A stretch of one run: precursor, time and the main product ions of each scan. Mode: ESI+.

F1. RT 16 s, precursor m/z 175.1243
idx	m/z	rel. int.
1	70.073	999
2	113.077	100
3	116.077	115
4	130.104	267

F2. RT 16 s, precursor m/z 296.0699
idx	m/z	rel. int.
1	86.103	259
2	104.114	999
3	118.093	84
4	120.027	41
5	130.057	42
6	130.092	42
7	143.025	76
8	147.122	46
9	154.092	41
10	159.030	43
11	162.003	59
12	169.063	42
13	170.047	49
14	175.995	41
15	184.016	75
16	184.068	87
17	203.058	69
18	225.995	45
19	236.995	215
20	249.042	92
21	250.044	53
22	296.070	121

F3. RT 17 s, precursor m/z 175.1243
idx	m/z	rel. int.
1	70.073	999
2	71.056	45
3	71.076	52
4	98.068	47
5	112.095	41
6	116.076	127
7	130.104	172
8	175.123	43

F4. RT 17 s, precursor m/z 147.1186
idx	m/z	rel. int.
1	84.052	274
2	84.088	999
3	85.093	100
4	87.051	60
5	100.119	64
6	130.091	40

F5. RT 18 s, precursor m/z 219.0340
idx	m/z	rel. int.
1	84.088	115
2	84.967	169
3	101.016	651
4	119.025	919
5	121.024	112
6	126.978	151
7	129.010	544
8	131.007	117
9	131.025	285
10	133.041	154
11	137.034	178
12	143.026	182
13	144.988	198
14	147.020	999
15	149.017	154
16	149.033	143
17	161.036	195
18	162.999	680
19	164.997	145
20	172.985	108
21	173.032	124
22	190.994	327

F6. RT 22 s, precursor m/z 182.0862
idx	m/z	rel. int.
1	77.046	59
2	84.088	54
3	91.061	999
4	92.064	76
5	95.056	494
6	105.051	139
7	107.056	171
8	109.072	42
9	118.070	96
10	119.055	723
11	120.059	60
12	123.050	536
13	131.025	112
14	136.081	827
15	137.085	51
16	147.049	81
17	149.034	121
18	163.001	54
19	165.060	47

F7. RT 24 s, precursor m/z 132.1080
idx	m/z	rel. int.
1	69.078	141
2	70.074	74
3	84.088	112
4	86.104	999
5	87.107	54

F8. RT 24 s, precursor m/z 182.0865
idx	m/z	rel. int.
1	77.047	41
2	91.061	999
3	92.065	68
4	95.056	605
5	105.051	122
6	107.056	177
7	109.071	55
8	118.071	88
9	119.055	735
10	120.060	42
11	123.050	506
12	131.026	68
13	136.082	845
14	137.084	46
15	147.050	82
16	149.035	110

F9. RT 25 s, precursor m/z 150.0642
idx	m/z	rel. int.
1	61.021	174
2	68.990	265
3	82.021	94
4	84.052	618
5	85.036	86
6	87.000	881
7	87.033	79
8	96.995	135
9	100.031	198
10	105.010	999
11	106.009	130
12	107.008	64
13	109.058	60
14	110.015	197
15	110.041	334
16	118.042	175
17	123.020	522
18	128.025	520
19	128.051	91
20	129.027	63
21	135.036	458
22	146.035	321

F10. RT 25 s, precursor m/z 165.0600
idx	m/z	rel. int.
1	77.046	167
2	84.087	282
3	84.967	752
4	91.061	403
5	95.056	999
6	101.015	131
7	102.977	235
8	103.064	82
9	105.052	589
10	110.077	83
11	119.024	259
12	119.056	375
13	120.985	109
14	123.050	464
15	124.056	74
16	130.094	81
17	133.043	63
18	137.035	99
19	138.996	115
20	149.050	114
21	154.990	99
22	157.009	84

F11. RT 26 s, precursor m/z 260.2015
idx	m/z	rel. int.
1	84.051	206
2	84.088	999
3	86.104	901
4	110.079	114
5	114.062	122
6	116.076	131
7	125.008	104
8	129.008	116
9	129.108	104
10	130.056	586
11	130.093	513
12	132.109	314
13	142.057	113
14	147.019	239
15	147.082	216
16	147.119	268
17	161.034	109
18	170.086	117
19	195.119	334
20	213.127	227
21	229.047	124
22	254.059	159

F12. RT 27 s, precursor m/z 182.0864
idx	m/z	rel. int.
1	77.045	44
2	84.088	43
3	91.061	999
4	92.065	61
5	95.056	462
6	103.061	41
7	105.052	124
8	107.055	196
9	109.071	50
10	118.071	74
11	119.055	626
12	120.060	46
13	123.050	433
14	136.081	710
15	147.050	65
16	149.035	43

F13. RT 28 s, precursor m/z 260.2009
idx	m/z	rel. int.
1	84.051	305
2	84.088	604
3	86.104	999
4	110.078	121
5	125.006	159
6	126.072	80
7	129.008	97
8	129.108	105
9	130.056	783
10	130.092	316
11	131.024	85
12	132.108	389
13	147.018	124
14	147.083	320
15	147.119	151
16	168.109	147
17	170.087	106
18	189.064	83
19	195.118	307
20	213.128	252
21	229.045	119
22	254.056	132

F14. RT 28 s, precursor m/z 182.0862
idx	m/z	rel. int.
1	77.046	49
2	91.061	999
3	92.064	55
4	95.056	394
5	105.051	111
6	107.055	182
7	109.071	42
8	118.071	72
9	119.055	541
10	123.050	444
11	136.081	574
12	147.050	54

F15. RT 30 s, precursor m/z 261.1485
idx	m/z	rel. int.
1	84.052	171
2	84.087	440
3	86.104	999
4	87.107	56
5	102.061	59
6	129.109	67
7	130.055	558
8	130.092	193
9	131.024	55
10	132.108	569
11	142.042	52
12	147.020	111
13	147.082	112
14	147.119	133
15	148.066	119
16	160.090	46
17	170.085	56
18	178.100	51
19	195.116	66
20	213.126	73
21	246.092	48
22	254.054	111

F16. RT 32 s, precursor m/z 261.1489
idx	m/z	rel. int.
1	70.071	73
2	84.051	206
3	84.088	763
4	84.968	59
5	86.104	999
6	102.061	86
7	129.107	87
8	130.055	439
9	130.092	294
10	132.108	170
11	136.082	74
12	137.034	68
13	147.021	124
14	147.084	85
15	147.119	101
16	148.064	135
17	168.109	66
18	178.098	63
19	195.118	81
20	246.090	72
21	254.059	190
22	256.056	61

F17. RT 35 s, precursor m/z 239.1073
idx	m/z	rel. int.
1	84.052	57
2	84.088	198
3	86.104	82
4	91.061	172
5	107.058	40
6	119.055	200
7	123.051	298
8	128.054	41
9	129.108	51
10	130.094	92
11	136.082	999
12	137.086	73
13	146.066	121
14	147.049	153
15	147.118	68
16	150.061	131
17	162.061	99
18	165.060	252

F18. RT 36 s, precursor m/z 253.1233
idx	m/z	rel. int.
1	83.068	100
2	84.051	143
3	84.089	482
4	86.104	174
5	91.062	109
6	110.078	225
7	119.055	144
8	120.086	146
9	123.051	319
10	129.108	214
11	130.092	245
12	136.081	999
13	137.052	395
14	141.107	119
15	147.051	146
16	149.015	104
17	162.080	111
18	165.059	466
19	175.123	147
20	182.085	162
21	203.050	123
22	234.955	290

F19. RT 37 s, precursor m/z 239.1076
idx	m/z	rel. int.
1	84.088	162
2	86.104	59
3	91.061	133
4	95.054	61
5	110.079	68
6	119.054	229
7	123.050	389
8	130.093	76
9	136.082	999
10	137.083	47
11	146.066	66
12	147.049	122
13	150.060	100
14	162.059	129
15	165.061	277
16	182.086	52

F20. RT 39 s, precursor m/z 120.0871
idx	m/z	rel. int.
1	77.046	237
2	91.061	415
3	93.076	50
4	95.056	277
5	102.053	62
6	103.061	999
7	104.064	86
8	105.051	578
9	106.055	78
10	120.087	168

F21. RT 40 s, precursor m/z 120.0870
idx	m/z	rel. int.
1	77.046	365
2	91.062	358
3	93.073	52
4	95.056	298
5	96.060	54
6	102.053	138
7	103.060	999
8	104.064	76
9	105.051	582
10	106.055	47
11	118.071	124
12	120.087	230

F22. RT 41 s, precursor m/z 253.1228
idx	m/z	rel. int.
1	84.051	111
2	84.088	213
3	86.104	88
4	91.060	94
5	110.077	156
6	116.075	74
7	119.055	165
8	120.086	391
9	123.050	276
10	129.109	108
11	130.092	150
12	136.081	999
13	137.052	685
14	147.051	208
15	147.116	74
16	162.059	87
17	165.060	568
18	166.062	83
19	175.125	80
20	182.085	182
21	195.116	84
22	234.956	300

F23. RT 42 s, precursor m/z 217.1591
idx	m/z	rel. int.
1	70.073	186
2	72.089	999
3	73.090	57
4	74.068	54
5	84.088	215
6	86.106	108
7	96.088	47
8	102.060	58
9	110.074	59
10	116.077	506
11	118.095	78
12	129.109	71
13	130.071	49
14	130.093	139
15	147.119	46
16	149.020	56
17	158.098	54
18	162.059	49
19	202.099	85
20	208.031	62

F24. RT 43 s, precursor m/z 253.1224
idx	m/z	rel. int.
1	84.052	62
2	84.089	128
3	91.061	74
4	110.077	60
5	119.056	231
6	120.087	335
7	123.050	218
8	129.107	80
9	130.092	74
10	134.066	87
11	136.082	999
12	137.052	601
13	137.083	66
14	147.049	177
15	150.058	72
16	162.061	82
17	163.056	93
18	165.061	546
19	175.124	126
20	182.086	126
21	195.117	101
22	234.955	269

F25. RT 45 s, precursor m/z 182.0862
idx	m/z	rel. int.
1	72.089	106
2	84.088	390
3	86.104	97
4	91.061	999
5	95.057	354
6	97.974	146
7	103.059	111
8	105.053	211
9	107.056	173
10	109.031	112
11	113.969	103
12	118.072	130
13	119.056	518
14	123.050	364
15	130.094	100
16	133.058	233
17	134.069	117
18	136.082	686
19	147.048	112
20	174.991	125
21	176.987	96
22	180.107	123

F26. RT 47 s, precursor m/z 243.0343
idx	m/z	rel. int.
1	70.073	102
2	84.053	102
3	84.087	149
4	110.078	195
5	116.056	121
6	116.077	169
7	120.088	251
8	127.056	120
9	129.109	92
10	130.094	229
11	134.065	311
12	152.080	106
13	158.099	217
14	162.061	999
15	163.063	118
16	175.124	213
17	185.048	97
18	190.024	203
19	208.035	311
20	226.045	264
21	236.026	171
22	238.005	182

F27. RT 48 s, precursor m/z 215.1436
idx	m/z	rel. int.
1	70.073	413
2	72.089	658
3	84.088	59
4	84.967	222
5	86.105	109
6	110.077	88
7	116.077	999
8	117.080	61
9	129.108	52
10	130.091	98

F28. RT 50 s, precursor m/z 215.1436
idx	m/z	rel. int.
1	70.073	410
2	72.089	461
3	84.089	201
4	84.966	290
5	86.104	138
6	110.078	40
7	116.077	999
8	125.076	53
9	130.939	42
10	147.120	50
11	156.982	61
12	158.099	45
13	158.931	46
14	174.990	58
15	176.945	44

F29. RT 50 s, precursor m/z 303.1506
idx	m/z	rel. int.
1	70.072	77
2	84.052	115
3	84.088	190
4	86.104	325
5	93.052	70
6	110.078	999
7	116.079	60
8	120.087	147
9	129.108	177
10	130.069	53
11	130.092	68
12	143.123	201
13	150.095	55
14	158.099	53
15	175.123	94
16	219.995	110
17	238.010	244
18	240.140	58
19	248.948	50
20	256.014	111
21	263.909	288
22	281.922	53

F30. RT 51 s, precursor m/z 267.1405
idx	m/z	rel. int.
1	84.051	58
2	84.088	74
3	86.103	79
4	98.982	46
5	100.083	45
6	103.061	96
7	110.078	97
8	116.077	44
9	120.087	999
10	121.091	91
11	130.093	124
12	136.082	97
13	137.051	157
14	152.062	124
15	166.092	100
16	175.124	66
17	234.955	48

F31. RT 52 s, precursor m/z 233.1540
idx	m/z	rel. int.
1	69.078	67
2	70.073	73
3	72.090	86
4	74.068	472
5	84.050	60
6	84.087	122
7	86.104	999
8	101.076	59
9	103.061	68
10	110.078	201
11	116.078	117
12	118.089	67
13	120.087	82
14	129.110	132
15	130.096	99
16	132.106	292
17	136.082	97
18	142.127	114
19	174.993	57
20	187.150	134
21	198.936	144
22	216.947	136

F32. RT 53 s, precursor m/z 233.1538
idx	m/z	rel. int.
1	69.079	81
2	72.088	60
3	74.068	755
4	84.052	110
5	84.089	235
6	86.104	999
7	98.984	71
8	110.077	101
9	113.078	64
10	116.076	130
11	118.092	84
12	120.087	121
13	130.070	56
14	130.092	132
15	132.108	356
16	136.080	78
17	142.129	84
18	158.933	69
19	169.138	72
20	187.148	130
21	198.935	167
22	216.946	154

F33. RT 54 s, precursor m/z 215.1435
idx	m/z	rel. int.
1	70.073	323
2	72.089	313
3	84.089	162
4	84.967	196
5	86.106	89
6	102.978	81
7	110.078	89
8	116.077	999
9	117.079	45
10	129.110	73
11	130.102	43
12	158.931	55
13	168.978	45
14	174.991	61
15	175.128	50
16	176.942	49
17	194.954	43

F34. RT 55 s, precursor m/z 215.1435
idx	m/z	rel. int.
1	70.073	313
2	72.088	423
3	84.089	144
4	84.967	380
5	86.103	115
6	102.976	59
7	116.076	999
8	125.075	42
9	129.106	47
10	143.009	45
11	158.935	64
12	158.976	48
13	158.995	55
14	168.977	84
15	174.992	92
16	176.987	40

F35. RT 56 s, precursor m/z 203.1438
idx	m/z	rel. int.
1	83.066	47
2	84.089	70
3	86.103	999
4	93.077	48
5	103.060	44
6	110.078	123
7	120.086	108
8	130.093	51
9	132.108	605
10	156.978	50
11	174.990	238
12	178.983	42
13	184.972	126

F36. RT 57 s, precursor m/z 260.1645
idx	m/z	rel. int.
1	83.068	431
2	84.052	999
3	84.087	188
4	84.966	52
5	86.104	717
6	101.077	88
7	110.078	110
8	120.087	76
9	129.072	97
10	130.093	178
11	132.108	431
12	143.126	60
13	147.117	67
14	175.125	74
15	196.152	126
16	197.134	313
17	216.940	70
18	234.956	354
19	242.155	466
20	243.157	72
21	248.943	83
22	252.965	84

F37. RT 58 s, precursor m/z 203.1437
idx	m/z	rel. int.
1	72.089	48
2	84.087	96
3	86.104	999
4	87.107	47
5	110.076	50
6	120.085	42
7	132.108	350
8	138.970	63
9	156.979	65
10	174.990	158
11	184.975	87

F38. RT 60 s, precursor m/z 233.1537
idx	m/z	rel. int.
1	74.068	999
2	84.051	79
3	84.088	96
4	86.104	866
5	87.108	42
6	101.080	47
7	116.077	85
8	120.086	42
9	129.111	46
10	130.092	60
11	132.107	307
12	136.082	41
13	142.127	91
14	146.066	51
15	169.138	59
16	187.148	116
17	198.937	52
18	216.943	93

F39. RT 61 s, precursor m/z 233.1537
idx	m/z	rel. int.
1	74.068	999
2	84.052	107
3	84.088	80
4	86.104	761
5	87.107	50
6	110.077	48
7	120.088	47
8	129.108	48
9	130.094	43
10	132.108	399
11	142.127	92
12	169.140	95
13	187.149	182
14	198.935	77
15	216.943	93

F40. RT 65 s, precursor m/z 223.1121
idx	m/z	rel. int.
1	84.089	58
2	94.072	41
3	103.061	244
4	110.077	47
5	120.087	999
6	121.090	61
7	128.053	51
8	129.107	50
9	130.071	48
10	132.050	45
11	132.085	52
12	134.067	53
13	146.066	110
14	152.960	59
15	162.061	149
16	170.066	45
17	174.990	147
18	176.986	55
19	184.972	49

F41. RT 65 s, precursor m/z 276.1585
idx	m/z	rel. int.
1	84.052	59
2	84.088	60
3	86.103	121
4	110.077	58
5	120.085	60
6	136.081	42
7	198.935	106
8	215.143	44
9	216.948	164
10	234.956	999
11	235.955	91
12	236.017	75
13	236.954	85
14	252.965	324
15	254.031	54

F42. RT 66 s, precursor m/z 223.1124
idx	m/z	rel. int.
1	91.062	59
2	93.076	46
3	103.060	247
4	110.077	44
5	116.054	48
6	120.087	999
7	121.090	64
8	130.071	49
9	130.093	42
10	132.048	45
11	134.066	75
12	146.067	97
13	162.060	165
14	174.990	138
15	176.986	56
16	186.094	49

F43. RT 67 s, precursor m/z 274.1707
idx	m/z	rel. int.
1	84.087	67
2	86.103	202
3	130.092	45
4	136.082	45
5	142.129	42
6	158.099	46
7	173.099	55
8	175.125	56
9	187.149	56
10	198.938	86
11	216.947	163
12	234.955	999
13	248.942	42
14	252.965	268

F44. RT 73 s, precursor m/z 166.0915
idx	m/z	rel. int.
1	77.046	46
2	79.061	52
3	84.967	284
4	91.061	91
5	93.076	76
6	95.054	62
7	102.977	70
8	103.061	988
9	105.052	119
10	116.056	50
11	117.063	146
12	118.069	51
13	120.087	999
14	121.090	86
15	128.055	88
16	142.990	63
17	144.050	45
18	145.059	66
19	146.066	54

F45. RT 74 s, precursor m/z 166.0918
idx	m/z	rel. int.
1	77.048	43
2	79.062	46
3	84.967	312
4	91.062	46
5	93.076	63
6	95.056	56
7	102.977	66
8	103.061	740
9	105.051	123
10	117.063	79
11	120.087	999
12	121.090	59
13	128.055	48
14	133.986	41
15	142.989	68

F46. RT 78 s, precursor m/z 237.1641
idx	m/z	rel. int.
1	72.088	90
2	107.056	999
3	120.087	158
4	169.939	93
5	198.933	71
6	203.940	44
7	216.944	108
8	220.138	196
9	234.956	455

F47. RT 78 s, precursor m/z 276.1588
idx	m/z	rel. int.
1	84.087	42
2	86.104	137
3	132.108	136
4	136.081	144
5	143.125	66
6	175.125	51
7	189.131	47
8	198.936	116
9	216.946	122
10	234.956	999
11	235.955	79
12	236.958	58
13	252.966	265

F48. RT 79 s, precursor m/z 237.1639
idx	m/z	rel. int.
1	72.088	72
2	84.088	52
3	103.062	44
4	107.055	999
5	108.059	62
6	120.087	107
7	121.071	43
8	149.067	64
9	198.934	49
10	203.943	55
11	216.944	61
12	220.137	156
13	234.956	314

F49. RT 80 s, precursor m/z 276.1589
idx	m/z	rel. int.
1	84.966	40
2	86.104	100
3	116.077	65
4	132.108	123
5	136.082	187
6	143.124	79
7	169.940	50
8	189.130	53
9	198.936	119
10	216.945	119
11	234.956	999
12	235.954	91
13	236.952	47
14	252.966	291

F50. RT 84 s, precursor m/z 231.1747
idx	m/z	rel. int.
1	69.076	156
2	70.074	629
3	72.089	42
4	74.068	65
5	84.089	136
6	86.104	999
7	115.059	42
8	120.085	50
9	129.110	64
10	130.074	66
11	130.094	60
12	132.086	64
13	158.935	62
14	170.968	56
15	174.990	117
16	175.127	63
17	176.941	83
18	185.086	42
19	198.936	65
20	200.950	45
21	216.945	69
22	229.161	47

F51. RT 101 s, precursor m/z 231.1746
idx	m/z	rel. int.
1	69.077	51
2	72.088	999
3	73.091	57
4	74.069	95
5	84.089	91
6	84.967	68
7	86.104	522
8	120.088	62
9	130.070	54
10	131.981	49
11	132.109	99
12	158.931	156
13	174.994	64
14	192.943	51
15	194.913	52
16	194.955	59
17	198.938	56
18	200.952	98

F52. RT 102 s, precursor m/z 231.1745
idx	m/z	rel. int.
1	70.074	71
2	72.089	999
3	84.085	69
4	86.104	644
5	116.075	86
6	120.088	64
7	130.069	50
8	130.091	42
9	132.088	45
10	132.109	96
11	175.123	43
12	186.940	50
13	200.952	73
14	216.943	69

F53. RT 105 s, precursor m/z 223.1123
idx	m/z	rel. int.
1	84.087	55
2	86.103	48
3	97.977	57
4	103.061	169
5	107.066	192
6	108.074	635
7	120.087	999
8	121.090	96
9	128.992	63
10	149.016	53
11	156.981	69
12	161.001	53
13	166.090	79
14	170.077	52
15	170.975	52
16	174.991	292
17	184.972	127
18	185.088	346
19	186.095	706
20	187.096	76
21	194.996	52
22	221.063	119

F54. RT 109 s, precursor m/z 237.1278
idx	m/z	rel. int.
1	84.086	54
2	103.061	107
3	107.055	208
4	110.076	49
5	120.087	999
6	121.072	141
7	121.091	79
8	131.055	66
9	149.064	103
10	166.091	118
11	168.933	72
12	169.939	91
13	174.991	75
14	183.917	46
15	185.930	74
16	186.939	52
17	198.933	159
18	203.943	134
19	204.951	58
20	216.945	213
21	220.139	63
22	234.955	864

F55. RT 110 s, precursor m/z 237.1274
idx	m/z	rel. int.
1	84.089	41
2	103.061	121
3	107.056	100
4	117.064	48
5	120.086	649
6	121.071	143
7	149.065	96
8	166.093	92
9	168.932	66
10	168.980	52
11	169.937	58
12	174.989	78
13	183.921	41
14	185.934	92
15	186.942	53
16	187.035	45
17	198.934	122
18	201.926	46
19	203.943	56
20	216.945	228
21	231.021	88
22	234.956	999

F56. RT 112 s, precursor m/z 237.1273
idx	m/z	rel. int.
1	72.088	95
2	84.089	72
3	107.055	88
4	110.076	76
5	120.087	541
6	121.070	147
7	130.092	88
8	147.116	64
9	149.066	68
10	169.936	93
11	174.994	50
12	183.918	93
13	185.933	67
14	198.935	148
15	201.926	107
16	203.942	134
17	204.951	50
18	213.932	50
19	216.947	171
20	220.138	46
21	231.023	59
22	234.955	999

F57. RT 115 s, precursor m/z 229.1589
idx	m/z	rel. int.
1	69.077	155
2	70.072	302
3	72.090	204
4	84.052	54
5	84.089	62
6	86.103	999
7	110.075	67
8	116.076	989
9	121.034	52
10	147.121	80
11	158.093	57
12	174.990	184
13	176.990	73
14	209.950	53
15	212.921	54

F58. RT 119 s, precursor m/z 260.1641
idx	m/z	rel. int.
1	84.052	257
2	86.104	584
3	101.077	86
4	110.076	80
5	120.089	87
6	132.108	551
7	143.124	369
8	169.027	123
9	189.128	183
10	198.932	156
11	212.923	148
12	213.013	189
13	216.944	154
14	218.941	74
15	230.933	119
16	231.023	202
17	234.954	999
18	236.953	175
19	248.945	157
20	252.963	293
21	253.961	89
22	254.959	98

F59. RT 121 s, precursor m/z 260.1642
idx	m/z	rel. int.
1	84.051	157
2	86.104	566
3	120.087	82
4	130.090	73
5	132.106	400
6	142.990	81
7	143.123	212
8	151.013	76
9	189.129	162
10	195.002	89
11	198.938	138
12	212.926	115
13	213.012	121
14	216.943	202
15	230.937	170
16	231.022	291
17	234.956	999
18	235.956	95
19	236.953	94
20	248.942	163
21	252.963	380
22	254.958	114

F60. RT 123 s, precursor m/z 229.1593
idx	m/z	rel. int.
1	69.078	113
2	70.073	343
3	72.087	40
4	86.104	888
5	116.077	999
6	174.990	73
7	175.127	47
8	176.987	40

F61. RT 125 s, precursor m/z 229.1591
idx	m/z	rel. int.
1	69.077	54
2	70.073	265
3	86.104	650
4	116.077	999
5	174.991	73
6	200.952	58

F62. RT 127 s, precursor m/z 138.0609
idx	m/z	rel. int.
1	78.042	297
2	79.050	339
3	80.055	81
4	96.052	288
5	97.055	31
6	104.004	25
7	106.036	26
8	108.051	118
9	109.057	23
10	124.045	68
11	133.986	47
12	136.046	23
13	138.061	999

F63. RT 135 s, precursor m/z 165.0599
idx	m/z	rel. int.
1	84.967	999
2	102.976	124
3	120.088	52
4	120.987	58
5	123.049	143
6	133.986	167
7	137.067	112
8	142.991	132

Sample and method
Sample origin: Mus musculus
Acquired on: impact
Latitude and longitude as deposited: 32.84 N, 117.26 W
Infection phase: post
Time: day 14 post-infection
Treatment: uninfected control
Extract: 50% methanol
Method: LC-MS C18 positive ESI, maXis Impact
Material: feces
Health: healthy
Accession: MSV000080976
